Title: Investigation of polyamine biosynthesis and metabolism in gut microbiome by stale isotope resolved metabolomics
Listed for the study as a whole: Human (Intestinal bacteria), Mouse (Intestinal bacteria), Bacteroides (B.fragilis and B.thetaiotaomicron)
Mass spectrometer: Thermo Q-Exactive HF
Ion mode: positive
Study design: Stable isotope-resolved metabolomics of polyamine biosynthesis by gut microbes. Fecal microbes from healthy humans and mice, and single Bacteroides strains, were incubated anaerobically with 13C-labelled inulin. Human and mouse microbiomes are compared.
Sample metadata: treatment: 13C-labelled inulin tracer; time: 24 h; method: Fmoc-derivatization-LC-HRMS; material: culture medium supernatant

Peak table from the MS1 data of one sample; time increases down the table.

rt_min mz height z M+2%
8.19 340.154 2.0e6 - -
8.19 139.112 1.7e6 - -
8.19 116.053 1.7e6 - -
8.20 104.050 2.5e6 1 -
8.21 219.095 4.9e5 1 -
8.22 136.021 1.7e6 - -
8.22 131.156 1.1e6 - -
8.25 227.126 6.4e5 - -
8.25 130.167 7.0e5 - -
8.25 130.118 6.0e5 - -
8.26 172.169 1.1e6 1 -
8.26 131.156 9.0e5 - -
8.26 277.179 7.5e5 - -
8.26 464.254 5.6e5 - -
8.26 79.055 1.7e6 - -
8.27 101.096 1.6e6 - -
8.27 213.046 1.3e6 1 26
8.28 102.092 8.7e5 - -
8.29 130.200 6.5e5 - -
8.30 130.123 5.2e5 - -
8.30 114.092 3.0e6 - -
8.30 102.128 2.1e6 - -
8.30 150.027 1.1e6 - -
8.30 254.211 5.5e5 - -
8.31 131.156 1.0e6 - -
8.31 81.070 2.3e6 - -
8.31 113.096 6.3e5 - -
8.32 179.106 6.5e5 1 -
8.32 161.096 6.1e5 1 -
8.33 104.050 1.8e6 - -
8.34 136.021 1.8e6 - -
8.34 91.039 1.5e6 - -
8.35 114.091 3.0e6 - -
8.35 130.154 2.2e6 - -
8.36 115.112 1.2e6 - -
8.37 316.172 1.1e6 - -
8.37 150.027 1.4e6 1 -
8.37 130.199 7.9e5 1 -
8.38 102.128 2.2e6 - -
8.38 177.054 1.7e6 1 -
8.38 203.137 1.1e6 - -
8.39 130.154 2.4e6 - -
8.39 373.152 8.4e5 - -
8.41 104.050 2.7e6 1 -
8.41 80.050 1.4e6 - -
8.41 131.156 1.1e6 - -
8.41 87.081 9.5e5 - -
8.41 217.107 6.9e5 1 -
8.41 201.130 4.8e5 - -
8.41 114.091 3.1e6 - -
8.41 102.128 2.2e6 - -
8.41 205.144 1.7e6 - -
8.41 207.151 1.2e6 1 -
8.41 235.118 9.4e5 - -
8.41 396.228 6.6e5 1 -
8.42 130.164 2.2e6 - -
8.42 88.113 1.9e6 - -
8.42 129.102 1.5e6 1 -
8.42 130.122 6.5e5 - -
8.43 89.060 3.2e6 - -
8.43 81.070 2.2e6 - -
8.43 130.199 7.6e5 1 -
8.45 102.128 2.1e6 - -
8.45 149.096 5.0e5 - -
8.46 195.080 7.4e5 - -
8.46 101.096 1.6e6 - -
8.46 130.119 8.1e5 - -
8.46 415.210 6.8e5 - -
8.49 114.091 3.1e6 - -
8.49 88.113 2.0e6 1 -
8.49 98.512 6.0e5 - -
8.49 87.044 1.8e6 - -
8.50 79.055 1.8e6 1 -
8.50 130.121 5.6e5 - -
8.50 209.059 2.9e6 1 -
8.50 139.112 1.7e6 - -
8.50 241.085 5.0e5 1 -
8.51 81.070 2.2e6 1 -
8.51 149.064 8.6e5 - -
8.51 130.199 7.8e5 - -
8.52 143.107 5.8e5 - -
8.53 196.075 5.7e5 - -
8.53 187.111 2.3e6 - -
8.53 394.116 1.9e6 - -
8.54 370.109 2.1e6 - -
8.54 115.035 1.3e6 - -
8.54 149.977 8.4e5 - -
8.54 97.065 6.1e5 - -
8.55 105.034 1.1e6 - -
8.55 97.101 6.7e5 - -
8.55 130.122 5.8e5 - -
8.56 409.087 1.4e6 - -
8.56 192.058 1.1e6 - -
8.56 574.163 9.8e5 2 -
8.56 131.165 8.1e5 - -
8.56 338.102 5.7e5 - -
8.56 115.046 5.6e5 - -
8.57 369.943 7.4e5 - -
8.57 179.023 7.2e5 - -
8.57 417.192 5.9e5 - -
8.57 566.174 5.4e5 - -
8.57 115.007 7.9e5 - -
8.57 176.061 7.1e5 - -
8.57 167.055 4.9e5 - -
8.58 115.043 3.0e6 - -
8.58 115.072 1.4e6 - -
8.58 179.149 1.1e6 - -
8.58 370.316 1.1e6 - -
8.58 177.070 8.4e5 - -
8.58 91.987 8.5e5 - -
8.58 447.346 7.3e5 - -
8.59 756.274 1.1e6 - -
8.59 149.045 6.6e5 - -
8.60 104.050 3.0e6 - -
8.60 294.112 2.8e6 1 -
8.60 160.024 2.6e6 - -
8.60 194.096 2.2e6 - -
8.60 118.065 1.4e6 - -
8.60 762.233 1.0e6 - -
8.61 165.070 2.0e6 - -
8.61 573.661 2.0e6 - -
8.61 130.154 1.9e6 - -
8.61 92.531 1.9e6 - -
8.61 295.287 1.7e6 - -
8.61 212.106 1.3e6 - -
8.61 181.064 2.7e6 - -
8.61 297.284 8.3e5 - -
8.61 565.673 7.2e5 - -
8.62 193.047 5.1e5 - -
8.62 88.048 1.1e6 - -
8.63 130.121 4.8e5 - -
8.63 130.199 7.2e5 - -
8.64 115.044 2.8e6 - -
8.64 115.036 2.6e6 - -
8.64 179.020 6.8e5 - -
8.64 182.068 6.2e5 - -
8.64 384.107 5.0e5 - -
8.64 179.070 4.9e5 - -
8.65 91.987 8.0e5 - -
8.65 369.933 7.8e5 - -
8.65 100.084 6.7e5 - -
8.66 91.039 1.7e6 - -
8.66 127.112 1.0e6 - -
8.67 239.070 1.6e6 - -
8.67 294.148 7.8e5 - -
8.68 761.230 1.7e6 - -
8.68 167.085 6.1e5 - -
8.68 196.084 1.1e6 - -
8.70 130.154 2.4e6 - -
8.70 130.121 7.7e5 - -
8.72 97.102 5.3e5 - -
8.72 130.199 7.8e5 - -
8.73 131.156 1.1e6 - -
8.74 130.119 8.5e5 - -
8.75 80.050 1.5e6 - -
8.75 98.512 4.8e5 - -
8.77 136.021 1.9e6 - -
8.77 143.107 5.1e5 - -
8.77 101.096 1.6e6 - -
8.77 130.121 7.7e5 - -
8.77 109.101 6.1e5 - -
8.77 123.117 5.4e5 - -
8.78 130.154 2.4e6 - -
8.78 151.148 5.1e5 - -
8.78 195.138 1.3e6 1 -
8.79 130.199 8.4e5 - -
8.80 114.092 3.1e6 - -
8.80 136.021 1.8e6 - -
8.80 124.087 5.4e5 - -
8.80 104.050 2.4e6 1 -
8.80 81.070 2.3e6 - -
8.80 79.055 1.8e6 - -
8.81 445.212 1.1e6 1 10
8.82 130.154 2.3e6 - -
8.82 130.155 2.0e6 - -
8.83 116.053 2.0e6 - -
8.83 271.078 5.3e5 - -
8.84 79.055 1.7e6 - -
8.84 81.070 2.0e6 - -
8.86 102.128 2.2e6 - -
8.86 80.050 1.5e6 - -
8.86 85.065 9.7e5 - -
8.88 81.070 2.2e6 - -
8.88 88.113 2.1e6 - -
8.88 104.050 2.0e6 - -
8.88 104.071 1.7e6 - -
8.88 446.253 8.5e5 1 -
8.88 434.244 5.6e5 - -
8.89 130.119 8.8e5 - -
8.89 120.089 5.2e5 - -
8.90 130.121 7.3e5 - -
8.91 281.138 2.0e6 1 -
8.91 453.167 1.1e6 1 -
8.91 130.199 9.3e5 - -
8.91 295.117 6.2e5 - -
8.92 437.193 2.6e6 1 -
8.92 284.331 2.3e6 - -
8.92 135.080 1.4e6 1 -
8.92 397.200 6.1e5 1 -
8.92 130.154 2.3e6 - -
8.92 81.070 2.0e6 - -
8.92 80.050 1.6e6 - -
8.92 98.512 5.1e5 - -
8.93 130.119 7.7e5 - -
8.93 88.076 5.3e5 - -
8.95 102.128 2.4e6 - -
8.95 124.087 4.9e5 - -
8.96 130.154 2.3e6 1 -
8.96 149.064 4.8e5 - -
8.96 136.021 1.9e6 - -
8.96 131.156 1.2e6 - -
8.97 89.060 3.2e6 - -
8.97 116.053 1.7e6 - -
8.97 101.096 1.5e6 - -
8.97 285.334 5.9e5 - -
8.97 130.123 4.9e5 - -
8.97 130.154 2.7e6 - -
8.97 371.196 2.6e6 1 3
8.97 364.094 8.0e5 - -
8.98 88.113 2.2e6 - -
8.98 81.070 2.0e6 - -
8.98 337.200 5.1e5 - -
8.98 130.198 7.3e5 1 -
9.01 130.154 2.5e6 - -
9.02 114.092 3.1e6 - -
9.02 81.070 2.1e6 - -
9.02 131.165 9.7e5 - -
9.02 88.076 6.3e5 - -
9.02 113.096 5.7e5 - -
9.02 217.153 5.5e5 - -
9.04 111.117 1.0e6 - -
9.04 88.113 2.1e6 - -
9.04 129.127 1.6e6 - -
9.04 101.096 1.4e6 - -
9.05 415.186 6.5e5 - -
9.05 102.128 2.3e6 - -
9.06 183.080 2.7e6 - -
9.06 104.071 2.5e6 - -
9.06 91.039 1.5e6 - -
9.06 111.117 1.2e6 1 -
9.06 108.053 1.0e6 - -
9.06 87.081 7.7e5 - -
9.06 89.060 3.3e6 - -
9.06 129.127 1.8e6 1 -
9.06 115.112 1.2e6 - -
9.07 88.113 2.1e6 1 -
9.07 360.159 1.4e6 - -
9.08 193.101 8.5e5 1 -
9.08 393.113 5.4e5 - -
9.08 198.185 5.2e5 - -
9.08 130.154 2.6e6 - -
9.09 114.092 2.9e6 - -
9.09 182.081 2.6e6 1 -
9.09 104.050 2.1e6 - -
9.09 83.086 6.7e5 - -
9.09 130.199 9.4e5 - -
9.09 186.185 5.7e5 - -
9.10 369.144 5.5e5 - -
9.11 357.134 2.9e6 1 -
9.11 116.034 1.7e6 - -
9.11 383.159 1.4e6 - -
9.11 178.077 1.2e6 - -
9.11 316.094 5.9e5 1 -
9.12 136.021 1.7e6 - -
9.12 130.120 8.9e5 - -
9.12 130.200 7.3e5 - -
9.13 392.110 2.6e6 - -
9.13 361.087 2.0e6 - -
9.13 101.096 1.4e6 - -
9.14 376.058 2.5e6 1 8
9.14 130.198 9.1e5 1 -
9.14 326.175 6.5e5 1 -
9.15 136.021 1.9e6 - -
9.15 131.156 1.3e6 1 -
9.15 124.087 5.8e5 - -
9.16 130.154 2.6e6 - -
9.16 108.053 9.0e5 - -
9.17 89.060 3.1e6 - -
9.18 88.113 2.3e6 - -
9.18 130.155 2.8e6 - -
9.20 81.070 2.0e6 - -
9.20 130.119 8.6e5 1 -
9.22 81.070 1.9e6 - -
9.22 114.091 3.1e6 - -
9.22 136.021 1.7e6 - -
9.23 302.268 9.3e5 - -
9.24 91.039 1.6e6 - -
9.24 130.118 7.7e5 - -
9.24 130.198 7.5e5 - -
9.25 81.070 2.2e6 - -
9.26 102.128 2.4e6 - -
9.26 130.120 8.7e5 1 -
9.26 124.087 5.4e5 - -
9.26 227.200 7.5e5 1 -
9.28 163.039 5.9e5 1 -
9.29 130.154 2.7e6 - -
9.29 130.199 9.1e5 1 -
9.30 81.070 2.0e6 - -
9.30 131.156 1.2e6 - -
9.30 130.118 7.7e5 - -
9.30 79.055 1.5e6 - -
9.30 83.086 5.6e5 - -
9.31 136.021 1.9e6 - -
9.32 81.070 2.1e6 - -
9.32 130.120 8.5e5 - -
9.33 130.154 2.7e6 - -
9.33 136.021 1.8e6 - -
9.34 88.113 2.4e6 - -
9.34 85.065 9.3e5 - -
9.35 111.117 2.6e6 1 -
9.35 199.169 1.8e6 1 -
9.35 357.278 1.2e6 1 -
9.35 130.199 9.0e5 - -
9.37 89.060 2.9e6 - -
9.39 101.096 1.4e6 1 -
9.40 111.117 1.7e6 - -
9.40 359.165 1.4e6 1 8
9.41 81.070 2.0e6 - -
9.41 376.191 5.8e5 1 -
9.41 275.258 5.1e5 - -
9.42 114.091 3.2e6 - -
9.42 101.096 1.4e6 - -
9.42 97.065 5.8e5 - -
9.43 89.060 3.2e6 - -
9.43 115.112 1.1e6 - -
9.44 302.268 2.8e6 1 -
9.44 102.092 8.1e5 - -
9.45 145.122 5.1e5 - -
9.47 116.053 1.7e6 - -
9.48 104.050 2.2e6 - -
9.48 79.055 1.5e6 1 -
9.48 101.096 1.4e6 - -
9.48 89.060 3.3e6 - -
9.48 130.198 9.8e5 1 -
9.49 80.050 1.6e6 - -
9.49 124.087 6.0e5 - -
9.50 114.092 3.1e6 - -
9.51 88.113 2.4e6 - -
9.51 91.039 1.5e6 - -
9.52 130.154 2.9e6 - -
9.52 130.120 9.4e5 - -
9.52 209.153 1.2e6 1 -
9.53 102.128 2.5e6 - -
9.53 130.167 9.0e5 - -
9.54 136.021 1.7e6 - -
9.56 91.039 1.4e6 - -
9.56 104.050 1.8e6 - -
9.56 130.199 8.7e5 - -
9.58 130.118 9.4e5 1 -
9.58 131.156 1.3e6 - -
9.59 104.050 1.8e6 1 -
9.59 85.065 9.2e5 - -
9.59 113.096 6.1e5 - -
9.60 101.096 1.4e6 - -
9.60 130.120 9.2e5 1 -
9.60 102.128 2.5e6 - -
9.62 88.113 2.3e6 - -
9.65 81.070 2.2e6 - -
9.65 136.021 1.7e6 - -
9.65 104.050 1.9e6 - -
9.65 91.039 1.5e6 1 -
9.66 89.060 3.0e6 - -
9.66 102.128 2.6e6 - -
9.67 88.076 5.9e5 - -
9.68 114.092 3.0e6 - -
9.68 199.180 5.3e5 - -
9.69 136.021 1.6e6 - -
9.69 80.050 1.6e6 - -
9.71 88.113 2.5e6 - -
9.72 131.156 1.4e6 - -
9.72 130.119 9.1e5 - -
9.73 130.154 2.8e6 - -
9.73 136.021 1.7e6 - -
9.73 79.055 1.5e6 - -
9.73 91.039 1.4e6 - -
9.73 102.092 7.3e5 - -
9.74 130.199 1.0e6 1 -
9.75 306.242 5.6e5 - -
9.76 80.050 1.6e6 - -
9.76 130.118 8.6e5 - -
9.76 253.179 5.2e5 1 -
9.77 79.055 1.3e6 - -
9.77 114.091 3.0e6 - -
9.78 113.096 5.1e5 - -
9.80 79.055 1.3e6 - -
9.81 136.021 1.7e6 - -
9.82 104.050 2.0e6 1 -
9.84 80.050 1.7e6 - -
9.84 171.138 1.2e6 1 -
9.84 130.119 9.4e5 - -
9.84 139.112 1.6e6 - -
9.85 149.059 5.6e5 - -
9.85 130.154 3.0e6 - -
9.85 101.096 1.5e6 - -
9.85 200.201 1.4e6 1 -
9.85 130.120 9.2e5 - -
9.86 102.128 2.6e6 - -
9.86 130.170 4.8e5 - -
9.86 114.091 3.1e6 - -
9.87 131.156 1.5e6 - -
